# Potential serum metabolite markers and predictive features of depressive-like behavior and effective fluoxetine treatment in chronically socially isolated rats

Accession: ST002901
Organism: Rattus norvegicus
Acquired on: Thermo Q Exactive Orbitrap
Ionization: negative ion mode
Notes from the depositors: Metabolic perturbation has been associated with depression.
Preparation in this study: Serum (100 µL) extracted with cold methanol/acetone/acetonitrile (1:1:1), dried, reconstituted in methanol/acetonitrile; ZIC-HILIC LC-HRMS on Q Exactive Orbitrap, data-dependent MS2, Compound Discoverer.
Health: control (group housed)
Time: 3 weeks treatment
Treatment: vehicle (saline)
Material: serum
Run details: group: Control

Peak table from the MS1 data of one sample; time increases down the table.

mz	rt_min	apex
362.875	8.68	1.4e4
86.000	8.73	2.1e5
66.010	8.73	8.5e4
162.983	8.73	3.8e4
93.010	8.73	3.8e4
100.935	8.73	2.5e4
115.005	8.73	2.5e4
227.141	8.79	2.2e4
855.660	8.85	4.5e5
276.017	8.85	3.4e5
829.644	8.85	2.0e5
137.106	8.85	1.6e5
293.176	8.85	1.3e5
497.076	8.85	1.0e5
361.107	8.85	8.2e4
131.047	8.85	6.4e4
132.031	8.85	6.2e4
175.037	8.85	6.1e4
140.987	8.85	4.9e4
89.017	8.85	3.9e4
220.083	8.85	3.8e4
171.948	8.85	3.8e4
182.998	8.85	3.0e4
113.001	8.85	2.3e4
230.012	8.85	2.3e4
128.961	8.85	1.7e4
775.597	8.90	3.2e5
773.582	8.90	2.3e5
116.051	8.90	1.4e5
831.659	8.90	1.1e5
89.047	8.90	8.0e4
803.627	8.90	6.0e4
89.034	8.90	5.8e4
845.674	8.90	4.7e4
300.039	8.96	4.8e5
733.551	8.96	3.2e5
381.188	8.96	2.8e5
687.540	8.96	2.5e5
124.016	8.96	1.8e5
143.071	8.96	4.9e4
125.026	8.96	2.5e4
89.012	8.96	2.2e4
72.017	8.96	1.9e4
89.007	8.96	1.6e4
378.241	9.01	3.5e5
180.034	9.01	2.0e5
159.067	9.01	4.3e4
205.036	9.01	3.1e4
187.098	9.01	3.0e4
244.119	9.01	1.7e4
748.426	9.07	2.9e5
652.457	9.07	2.5e5
650.441	9.07	2.5e5
89.002	9.07	7.7e4
163.062	9.07	6.7e4
161.023	9.07	3.2e4
185.119	9.07	2.7e4
612.388	9.12	3.9e5
266.088	9.12	2.8e5
63.153	9.12	2.7e5
283.264	9.12	9.7e4
608.357	9.18	3.8e5
562.316	9.18	2.5e5
552.331	9.18	2.0e5
62.928	9.18	1.6e5
744.394	9.18	1.3e5
494.326	9.18	9.8e4
279.233	9.18	9.7e4
256.059	9.18	9.4e4
154.059	9.24	3.7e5
135.086	9.24	2.6e5
720.393	9.24	2.5e5
328.107	9.24	2.1e5
152.987	9.24	7.1e4
89.015	9.24	5.1e4
231.932	9.29	3.3e5
255.233	9.29	2.7e5
478.293	9.29	2.6e5
60.038	9.29	2.3e5
544.317	9.29	2.1e5
61.591	9.29	1.3e5
104.045	9.29	2.6e4
578.302	9.35	5.0e5
466.294	9.35	2.9e5
734.365	9.35	1.8e5
213.890	9.35	1.1e5
181.018	9.35	6.0e4
138.861	9.35	4.0e4
125.874	9.40	3.2e5
378.241	9.40	3.1e5
127.871	9.40	2.1e5
207.837	9.40	1.9e5
205.840	9.40	1.4e5
94.926	9.46	2.5e5
215.013	9.51	4.2e5
246.991	9.51	3.2e5
305.918	9.51	3.1e5
215.056	9.51	2.8e5
268.036	9.51	2.5e5
343.892	9.51	2.4e5
217.117	9.51	1.6e5
215.060	9.51	1.4e5
380.257	9.51	1.1e5
91.974	9.51	1.0e5
83.014	9.51	9.7e4
165.041	9.56	5.1e5
85.030	9.56	4.9e5
323.036	9.56	4.5e5
321.039	9.56	4.3e5
376.039	9.56	3.9e5
217.016	9.56	3.8e5
89.022	9.56	3.6e5
374.042	9.56	3.2e5
535.049	9.56	2.3e5
216.945	9.56	2.0e5
99.010	9.56	2.0e5
125.026	9.56	1.9e5
95.015	9.56	1.9e5
537.047	9.56	1.8e5
378.036	9.56	1.6e5
144.039	9.56	1.5e5
482.046	9.56	8.2e4
70.946	9.62	4.9e5
196.812	9.62	2.4e5
203.800	9.62	1.3e5
330.113	9.62	1.1e5
197.799	9.62	9.9e4
175.025	9.67	5.0e5
130.088	9.67	4.3e5
349.002	9.67	3.8e5
292.140	9.67	3.6e5
154.047	9.67	3.5e5
197.023	9.67	2.9e5
328.117	9.67	2.9e5
136.864	9.67	2.1e5
136.893	9.67	2.0e5
170.834	9.67	1.3e5
158.083	9.67	1.1e5
96.923	9.67	9.7e4
159.846	9.67	9.1e4
108.903	9.67	5.0e4
313.097	9.72	3.2e5
82.972	9.72	3.1e5
82.955	9.72	2.4e5
511.054	9.72	1.8e5
155.867	9.72	1.5e5
199.020	9.72	1.1e5
178.052	9.72	9.4e4
526.519	9.72	8.4e4
509.039	9.72	5.7e4
125.948	9.78	4.9e5
356.983	9.78	4.7e5
250.976	9.78	4.7e5
328.484	9.78	4.3e5
354.986	9.78	4.1e5
330.481	9.78	4.0e5
464.986	9.78	3.4e5
108.921	9.78	3.2e5
460.992	9.78	3.1e5
409.986	9.78	2.9e5
515.993	9.78	2.8e5
331.480	9.78	2.4e5
305.977	9.78	2.3e5
517.989	9.78	2.3e5
357.981	9.78	2.2e5
407.989	9.78	2.2e5
245.114	9.78	2.0e5
513.996	9.78	1.9e5
420.513	9.78	1.8e5
418.516	9.78	1.5e5
622.998	9.78	1.5e5
519.986	9.78	1.3e5
466.983	9.78	1.3e5
411.983	9.78	1.2e5
110.918	9.78	1.1e5
555.018	9.78	8.1e4
123.950	9.83	4.9e5
246.982	9.83	4.1e5
355.984	9.83	4.0e5
106.924	9.83	3.0e5
299.986	9.83	2.8e5
358.979	9.83	1.7e5
624.995	9.83	1.7e5
461.990	9.83	1.7e5
838.007	9.83	1.0e5
125.002	9.83	7.0e4
411.123	9.89	5.0e5
153.870	9.89	2.8e5
221.843	9.89	2.0e5
257.055	9.89	1.9e5
217.037	9.94	4.0e5
275.054	9.94	2.9e5
277.051	9.94	1.1e5
138.861	9.94	4.8e4
188.093	10.00	2.3e5
154.046	10.00	2.2e5
129.068	10.00	1.8e5
367.105	10.00	1.7e5
117.057	10.00	1.5e5
116.930	10.00	1.4e5
